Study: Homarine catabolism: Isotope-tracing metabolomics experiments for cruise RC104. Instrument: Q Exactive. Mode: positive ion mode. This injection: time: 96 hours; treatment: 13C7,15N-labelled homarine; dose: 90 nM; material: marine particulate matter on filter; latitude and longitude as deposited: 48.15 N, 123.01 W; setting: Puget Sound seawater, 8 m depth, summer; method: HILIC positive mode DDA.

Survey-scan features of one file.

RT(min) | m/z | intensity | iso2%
11.75 | 162.9843 | 1.6e4 | -
11.75 | 97.0400 | 1.4e4 | -
11.75 | 247.9602 | 1.4e4 | -
11.75 | 397.9703 | 1.3e4 | -
11.75 | 352.9797 | 1.3e4 | -
11.75 | 279.0009 | 1.0e4 | -
11.75 | 223.0206 | 9.9e3 | -
11.75 | 256.9754 | 9.8e3 | -
11.75 | 501.9130 | 9.3e3 | -
11.75 | 219.0794 | 8.9e3 | -
11.77 | 167.0676 | 7.5e4 | -
11.77 | 101.0712 | 5.6e4 | -
11.77 | 210.0721 | 5.3e4 | -
11.77 | 156.9904 | 4.7e4 | -
11.77 | 163.0326 | 4.0e4 | -
11.77 | 560.2079 | 2.5e4 | -
11.77 | 439.9935 | 1.5e4 | -
11.77 | 286.1127 | 1.5e4 | -
11.77 | 122.6879 | 1.5e4 | -
11.77 | 193.1334 | 1.4e4 | -
11.77 | 412.9469 | 1.4e4 | -
11.77 | 414.9799 | 1.0e4 | -
11.77 | 251.0984 | 1.0e4 | -
11.77 | 542.9392 | 9.6e3 | -
11.79 | 165.0638 | 7.7e4 | -
11.79 | 148.0732 | 6.7e4 | -
11.79 | 171.0762 | 6.6e4 | -
11.79 | 198.0106 | 4.7e4 | -
11.79 | 105.0426 | 4.1e4 | -
11.79 | 84.0118 | 3.6e4 | -
11.79 | 127.0726 | 2.9e4 | -
11.79 | 221.0231 | 2.6e4 | -
11.79 | 289.1753 | 1.8e4 | -
11.79 | 100.0396 | 1.6e4 | -
11.79 | 170.0574 | 1.5e4 | -
11.79 | 496.9167 | 1.2e4 | -
11.79 | 125.0469 | 1.1e4 | -
11.79 | 165.1465 | 1.0e4 | -
11.79 | 226.0496 | 9.7e3 | -
11.79 | 70.0294 | 9.5e3 | -
11.79 | 173.0919 | 9.0e3 | -
11.81 | 314.0002 | 4.7e4 | -
11.81 | 261.0553 | 3.1e4 | -
11.81 | 437.9961 | 2.9e4 | -
11.81 | 396.9695 | 2.6e4 | -
11.81 | 85.0482 | 2.1e4 | -
11.81 | 241.1543 | 1.9e4 | -
11.81 | 69.0454 | 1.8e4 | -
11.81 | 230.0174 | 1.7e4 | -
11.81 | 267.9760 | 1.7e4 | -
11.81 | 239.9845 | 1.5e4 | -
11.81 | 359.1380 | 1.2e4 | -
11.81 | 238.9878 | 1.2e4 | -
11.81 | 320.1163 | 1.2e4 | -
11.81 | 164.9811 | 1.1e4 | -
11.81 | 161.0918 | 9.8e3 | -
11.81 | 145.0970 | 9.7e3 | -
11.81 | 498.9500 | 9.3e3 | -
11.81 | 204.0864 | 9.1e3 | -
11.81 | 198.1276 | 9.0e3 | -
11.81 | 394.0063 | 7.7e3 | -
11.84 | 207.0725 | 3.4e4 | -
11.84 | 129.1022 | 1.1e4 | -
11.84 | 352.2588 | 9.4e3 | -
11.84 | 107.0606 | 8.6e3 | -
11.86 | 134.0811 | 5.5e4 | -
11.86 | 98.0604 | 9.7e3 | -
11.86 | 240.1421 | 8.1e3 | -
11.88 | 123.0072 | 2.0e4 | -
11.88 | 120.9724 | 1.6e4 | -
11.88 | 239.9638 | 1.2e4 | -
11.88 | 438.9973 | 1.2e4 | -
11.88 | 106.0378 | 1.1e4 | -
11.88 | 175.1228 | 9.6e3 | -
11.88 | 74.0328 | 9.1e3 | -
11.90 | 195.9742 | 2.7e4 | -
11.90 | 232.9834 | 2.0e4 | -
11.90 | 406.1187 | 1.9e4 | -
11.90 | 102.5358 | 1.7e4 | -
11.90 | 253.9645 | 1.7e4 | -
11.90 | 217.0817 | 1.6e4 | -
11.90 | 223.9863 | 1.5e4 | -
11.90 | 186.9607 | 1.4e4 | -
11.90 | 144.0516 | 1.3e4 | -
11.90 | 259.0079 | 1.1e4 | -
11.90 | 179.1622 | 9.5e3 | -
11.93 | 190.0708 | 3.4e4 | -
11.93 | 286.1505 | 2.7e4 | -
11.93 | 87.0558 | 1.8e4 | -
11.93 | 115.0601 | 1.7e4 | -
11.93 | 136.0214 | 1.0e4 | -
11.93 | 167.0430 | 9.4e3 | -
11.95 | 319.1130 | 6.3e4 | -
11.95 | 288.0838 | 2.7e4 | -
11.95 | 167.0126 | 1.5e4 | -
11.95 | 175.1076 | 1.2e4 | -
11.97 | 167.0467 | 7.6e4 | -
11.97 | 196.0565 | 2.3e4 | -
11.97 | 141.0137 | 2.3e4 | -
11.97 | 365.0924 | 2.2e4 | -
